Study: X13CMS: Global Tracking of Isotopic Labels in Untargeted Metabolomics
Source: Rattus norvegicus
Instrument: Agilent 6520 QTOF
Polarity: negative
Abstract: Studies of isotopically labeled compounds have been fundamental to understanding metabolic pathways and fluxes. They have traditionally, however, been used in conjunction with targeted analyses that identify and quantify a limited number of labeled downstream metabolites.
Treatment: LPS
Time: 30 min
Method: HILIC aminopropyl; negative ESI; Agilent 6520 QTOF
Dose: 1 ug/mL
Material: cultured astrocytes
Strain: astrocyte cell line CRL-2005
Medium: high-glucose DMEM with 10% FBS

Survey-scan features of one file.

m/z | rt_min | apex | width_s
734.415 | 2.45 | 4.4e3 | 8
356.047 | 2.45 | 2.7e3 | 8
333.109 | 2.45 | 2.4e3 | 10
571.343 | 2.45 | 2.3e3 | 8
653.300 | 2.45 | 2.2e3 | 15
554.323 | 2.47 | 9.3e3 | 7
221.052 | 2.47 | 6.9e3 | 53
494.965 | 2.47 | 4.5e3 | 19
670.364 | 2.47 | 2.6e3 | 25
720.411 | 2.47 | 2.6e3 | 6
483.292 | 2.47 | 2.3e3 | 16
271.157 | 2.48 | 6.9e3 | 13
439.267 | 2.48 | 4.2e3 | 14
566.340 | 2.50 | 6.2e3 | 8
459.200 | 2.50 | 5.4e3 | 9
225.064 | 2.50 | 4.2e3 | 4
384.246 | 2.50 | 4.1e3 | 9
530.297 | 2.50 | 3.0e3 | 10
588.317 | 2.50 | 2.5e3 | 8
165.022 | 2.52 | 4.0e3 | 8
421.221 | 2.52 | 3.9e3 | 22
231.080 | 2.52 | 3.8e3 | 9
141.985 | 2.52 | 3.6e3 | 9
681.289 | 2.52 | 3.2e3 | 11
830.578 | 2.52 | 3.1e3 | 8
332.057 | 2.52 | 2.8e3 | 20
142.985 | 2.52 | 2.5e3 | 9
329.265 | 2.52 | 2.4e3 | 11
777.542 | 2.52 | 2.2e3 | 27
478.254 | 2.52 | 2.2e3 | 18
804.563 | 2.53 | 4.9e3 | 10
301.234 | 2.53 | 4.9e3 | 11
497.327 | 2.53 | 4.9e3 | 9
538.310 | 2.53 | 2.7e3 | 8
802.551 | 2.53 | 2.6e3 | 8
84.991 | 2.53 | 2.2e3 | 9
294.985 | 2.53 | 2.2e3 | 38
465.299 | 2.55 | 3.3e3 | 22
239.060 | 2.55 | 2.3e3 | 8
162.969 | 2.56 | 3.6e3 | 10
